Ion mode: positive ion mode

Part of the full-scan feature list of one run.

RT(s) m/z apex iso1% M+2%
1062 533.470 2.4e1 - -
1062 916.843 1.7e1 - -
1062 740.851 1.3e1 - -
1062 552.541 5.4e1 - -
1062 1217.781 3.5e1 - -
1062 1142.725 3.5e1 - -
1062 635.629 3.4e1 - -
1062 611.638 2.9e1 - -
1062 1414.686 2.9e1 - -
1062 462.843 2.5e1 - -
1062 570.596 2.4e1 - -
1062 446.885 2.4e1 - -
1062 514.868 2.3e1 - -
1062 641.586 2.3e1 - -
1062 1075.745 2.2e1 - -
1062 635.872 1.9e1 - -
1062 746.745 1.9e1 - -
1062 1175.718 1.5e1 - -
1063 576.548 5.1e1 - -
1063 663.680 3.5e1 - -
1063 546.497 2.4e1 - -
1063 482.467 2.1e1 - -
1063 494.466 2.0e1 - -
1063 583.884 1.7e1 - -
1063 1021.651 5.0e1 - -
1063 945.828 4.7e1 - -
1063 607.584 4.5e1 - -
1063 605.580 4.2e1 - -
1063 536.511 4.2e1 - -
1063 621.605 3.9e1 - -
1063 702.663 3.6e1 - -
1063 703.684 2.9e1 - -
1063 719.853 1.6e1 - -
1064 577.551 3.6e1 - -
1064 629.570 3.4e1 - -
1064 615.550 3.4e1 - -
1064 647.627 3.3e1 - -
1064 714.684 3.2e1 - -
1064 627.572 2.9e1 - -
1065 688.665 5.2e1 57 -
1065 591.557 3.9e1 - -
1065 716.701 3.6e1 - -
1065 560.511 3.6e1 - -
1065 586.529 3.4e1 - -
1065 677.675 3.2e1 - -
1065 570.587 2.5e1 - -
1065 583.602 2.3e1 - -
1065 1285.784 2.1e1 - -
1065 525.516 2.1e1 - -
1065 585.522 2.1e1 - -
1065 786.798 1.8e1 - -
1065 582.591 5.4e1 - -
1065 588.541 4.9e1 - -
1065 670.620 4.2e1 - -
1065 642.594 3.4e1 - -
1065 431.917 2.1e1 - -
1065 508.928 1.8e1 - -
1065 735.797 1.8e1 - -
1066 441.298 4.8e1 - -
1066 658.626 4.8e1 - -
1066 692.691 4.6e1 - -
1066 595.592 4.4e1 - -
1066 565.544 3.8e1 - -
1066 665.675 3.7e1 - -
1066 229.142 3.3e1 - -
1066 539.540 3.0e1 - -
1066 617.573 2.8e1 - -
1066 215.123 2.8e1 - -
1066 542.554 2.7e1 - -
1066 520.488 2.3e1 - -
1066 780.878 1.9e1 - -
1066 602.558 5.3e1 - -
1066 672.635 4.0e1 - -
1066 603.554 3.8e1 - -
1066 656.614 3.7e1 - -
1066 686.653 3.5e1 - -
1066 587.524 3.4e1 - -
1066 510.507 3.1e1 - -
1066 569.573 3.0e1 - -
1066 629.582 2.9e1 - -
1066 841.792 2.8e1 - -
1066 523.495 2.8e1 - -
1066 728.684 2.8e1 - -
1066 657.585 2.8e1 - -
1066 693.710 2.3e1 - -
1066 520.481 2.1e1 - -
1067 588.547 4.3e1 - -
1067 666.675 3.9e1 - -
1067 633.609 3.9e1 - -
1067 553.542 3.9e1 - -
1067 577.537 3.8e1 - -
1067 611.625 3.5e1 - -
1067 273.171 3.4e1 - -
1067 522.498 3.2e1 - -
1067 338.339 2.9e1 - -
1067 730.723 2.8e1 - -
1067 1210.714 2.6e1 - -
1067 1074.737 2.6e1 - -
1067 304.975 2.2e1 - -
1067 521.480 1.7e1 - -
1067 704.697 3.7e1 - -
1067 589.541 3.1e1 - -
1067 535.499 2.6e1 - -
1067 145.987 2.5e1 - -
1067 977.774 2.5e1 - -
1067 643.598 2.3e1 - -
1068 524.518 3.9e1 - -
1068 537.512 2.8e1 - -
1068 774.796 1.2e1 - -
1068 690.671 4.8e1 - -
1068 628.581 4.3e1 - -
1069 637.660 3.6e1 - -
1069 100.012 5.1e1 - -
1069 102.508 4.8e1 - -
1069 422.794 4.6e1 - -
1070 240.889 5.0e1 - -
1070 183.968 3.8e1 - -
1070 215.891 2.3e1 - -
1071 358.813 4.8e1 - -
1071 271.889 4.7e1 - -
1071 178.993 3.3e1 - -
1071 117.938 3.0e1 - -
1071 487.718 2.7e1 - -
1071 108.963 2.4e1 - -
1071 403.806 2.6e1 - -
1071 139.472 1.3e1 - -
1072 458.735 3.9e1 - -
1073 413.741 3.6e1 - -
1073 525.688 3.3e1 - -
1073 397.740 3.2e1 - -
1073 212.885 3.1e1 - -
1073 546.637 2.2e1 - -
1073 230.879 2.0e1 - -
1073 311.825 2.0e1 - -
1073 374.795 1.9e1 - -
1073 151.986 1.4e1 - -
1073 286.890 4.4e1 - -
1073 272.883 2.7e1 - -
1074 172.959 5.2e1 - -
1074 131.932 5.1e1 - -
1074 396.742 4.6e1 - -
1074 112.519 1.4e1 - -
1075 125.968 2.9e1 - -
1075 155.979 2.7e1 - -
1075 163.993 2.1e1 - -
1075 127.967 2.0e1 - -
1075 166.989 2.0e1 - -
1075 124.960 1.8e1 - -
1075 391.785 1.7e1 - -
1075 112.957 5.1e1 - -
1075 420.787 3.5e1 - -
1075 187.964 1.8e1 - -
1075 494.807 1.8e1 - -
1075 291.860 1.3e1 - -
1076 453.776 3.4e1 - -
1076 434.716 1.8e1 - -
1076 137.966 1.7e1 - -
1076 169.979 5.4e1 - -
1076 275.892 4.8e1 - -
1076 110.520 3.0e1 - -
1076 263.867 2.4e1 - -
1076 137.985 2.4e1 - -
1076 158.001 2.0e1 - -
1076 153.987 1.8e1 - -
1076 423.799 1.4e1 - -
1077 304.886 2.8e1 - -
1077 163.997 1.7e1 - -
1077 109.022 1.6e1 - -
1077 108.962 1.5e1 - -
1077 405.798 2.7e1 - -
1078 293.847 3.3e1 - -
1078 117.937 2.7e1 - -
1078 309.848 2.5e1 - -
1078 236.949 2.4e1 - -
1078 195.920 1.7e1 - -
1078 133.971 1.7e1 - -
1078 201.004 1.7e1 - -
1078 459.752 1.4e1 - -
1078 576.660 1.3e1 - -
1078 129.958 1.1e1 - -
1078 457.760 1.0e1 - -
1079 112.960 5.0e1 - -
1079 259.881 2.7e1 - -
1079 125.471 2.3e1 - -
1079 146.976 2.2e1 - -
1079 194.928 1.1e1 - -
1079 453.765 2.2e1 - -
1079 152.999 1.8e1 - -
1079 136.464 1.4e1 - -
1079 158.003 1.3e1 - -
1080 385.828 5.4e1 - -
1080 305.864 4.1e1 - -
1080 386.834 3.5e1 - -
1080 144.987 3.1e1 - -
1080 410.777 2.4e1 - -
1080 327.850 1.0e1 - -
1080 145.934 3.3e1 - -
1080 155.995 2.2e1 - -
1080 422.775 2.1e1 - -
1080 180.988 1.3e1 - -
